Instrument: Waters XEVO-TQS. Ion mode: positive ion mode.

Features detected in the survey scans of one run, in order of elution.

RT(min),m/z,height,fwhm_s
22.08,141.289,5.4e6,63
22.08,204.223,4.9e6,25
22.08,208.576,4.9e6,28
22.08,325.985,3.9e6,28
22.13,224.965,5.5e6,60
22.13,149.868,5.0e6,28
22.18,325.857,4.5e6,19
22.24,207.616,5.0e6,108
22.24,159.152,4.6e6,38
22.24,305.500,4.5e6,38
22.29,158.896,5.1e6,22
22.34,175.029,4.6e6,19
22.39,122.018,5.3e6,25
22.39,158.447,5.3e6,73
22.45,324.065,5.5e6,82
22.45,147.179,4.7e6,25
22.50,367.916,5.9e6,32
22.50,165.298,5.5e6,41
22.50,226.117,5.3e6,108
22.50,324.129,4.6e6,32
22.55,325.793,4.4e6,35
22.55,159.216,4.2e6,38
22.55,212.161,4.1e6,25
22.61,161.777,5.1e6,63
22.61,203.774,4.2e6,57
22.66,121.954,5.8e6,51
22.66,225.925,4.9e6,35
22.66,158.768,4.8e6,85
22.66,279.125,4.2e6,16
22.71,209.856,5.7e6,25
22.71,203.902,5.4e6,28
22.71,186.809,5.4e6,111
22.71,174.965,5.3e6,127
22.71,140.649,5.2e6,28
22.71,167.410,5.2e6,44
22.71,178.806,4.6e6,32
22.71,323.809,4.6e6,44
22.76,154.798,5.8e6,70
22.76,199.549,5.6e6,123
22.76,211.329,5.5e6,98
22.82,304.924,5.8e6,92
22.82,97.881,5.4e6,32
22.82,158.639,4.6e6,22
22.82,278.805,4.1e6,35
22.87,154.862,5.0e6,70
22.87,123.747,4.9e6,57
22.87,321.504,4.5e6,60
22.92,97.817,5.0e6,35
22.92,179.126,4.8e6,19
22.92,222.596,4.4e6,22
22.92,217.091,4.4e6,35
22.97,138.600,5.7e6,70
22.97,210.497,4.9e6,73
22.97,325.921,4.6e6,22
23.03,185.336,5.6e6,92
23.03,154.990,5.3e6,57
23.03,174.773,5.2e6,38
23.03,216.835,5.2e6,98
23.03,216.771,4.6e6,44
23.08,200.445,5.4e6,19
23.08,161.969,5.3e6,76
23.08,211.969,5.1e6,73
23.08,187.193,5.1e6,89
23.08,226.950,4.4e6,28
23.13,202.814,6.0e6,35
23.13,162.161,5.4e6,32
23.13,159.088,4.4e6,28
23.19,203.966,5.7e6,60
23.19,225.989,5.6e6,101
23.24,174.901,5.3e6,60
23.24,226.053,4.8e6,60
23.24,179.190,4.5e6,60
23.29,149.996,4.5e6,35
23.34,360.682,5.1e6,95
23.34,143.978,4.5e6,95
23.34,135.847,4.3e6,25
23.40,155.054,6.0e6,73
23.40,158.960,5.4e6,60
23.40,186.233,5.4e6,101
23.40,202.686,4.9e6,35
23.45,201.470,4.3e6,19
23.45,203.262,3.9e6,38
23.45,178.678,3.8e6,16
23.50,186.745,4.6e6,38
23.55,201.534,5.9e6,66
23.55,97.753,4.7e6,32
23.55,179.254,4.5e6,22
23.55,204.159,4.2e6,70
23.55,279.125,4.1e6,35
23.61,305.500,4.8e6,44
23.61,278.997,4.7e6,16
23.61,155.118,4.5e6,41
23.66,121.890,4.4e6,38
23.71,97.881,4.8e6,79
23.71,174.773,4.7e6,54
23.71,368.684,4.0e6,22
23.77,224.709,5.4e6,19
23.77,204.095,5.3e6,35
23.77,159.088,4.7e6,47
23.77,185.593,4.6e6,44
23.77,140.649,4.5e6,44
23.77,321.568,4.5e6,51
23.82,222.596,4.8e6,38
23.82,278.933,4.5e6,22
23.82,226.886,4.5e6,28
23.87,200.317,4.4e6,51
23.87,212.097,4.2e6,32
23.92,226.117,5.2e6,54
23.92,326.049,4.9e6,28
23.92,209.920,4.5e6,38
23.92,163.377,4.5e6,19
23.92,158.703,4.5e6,51
23.92,227.014,4.3e6,16
23.98,324.001,4.6e6,47
24.03,334.179,4.7e6,47
24.03,158.832,4.3e6,16
24.03,149.804,3.6e6,25
24.08,121.826,4.5e6,22
24.08,174.837,4.1e6,35
24.08,161.713,4.0e6,32
24.13,323.873,5.8e6,25
24.13,154.862,4.1e6,28
24.13,122.082,3.9e6,19
24.24,368.172,5.1e6,32
24.24,155.054,4.5e6,22
24.24,158.768,4.2e6,41
24.29,225.221,5.8e6,51
24.29,217.155,5.4e6,47
24.29,202.750,5.1e6,54
24.29,159.216,4.6e6,19
24.35,154.990,4.4e6,19
24.35,149.868,4.3e6,41
24.35,202.814,4.3e6,19
24.50,203.902,5.0e6,22
24.50,209.856,4.6e6,35
24.56,367.916,5.6e6,28
24.56,168.371,5.6e6,85
24.56,205.375,5.0e6,32
24.56,202.686,4.7e6,44
24.56,227.014,4.2e6,22
24.61,203.774,4.1e6,19
24.66,278.997,4.5e6,44
24.66,227.206,4.2e6,16
24.66,368.428,3.8e6,32
24.72,311.966,4.1e6,22
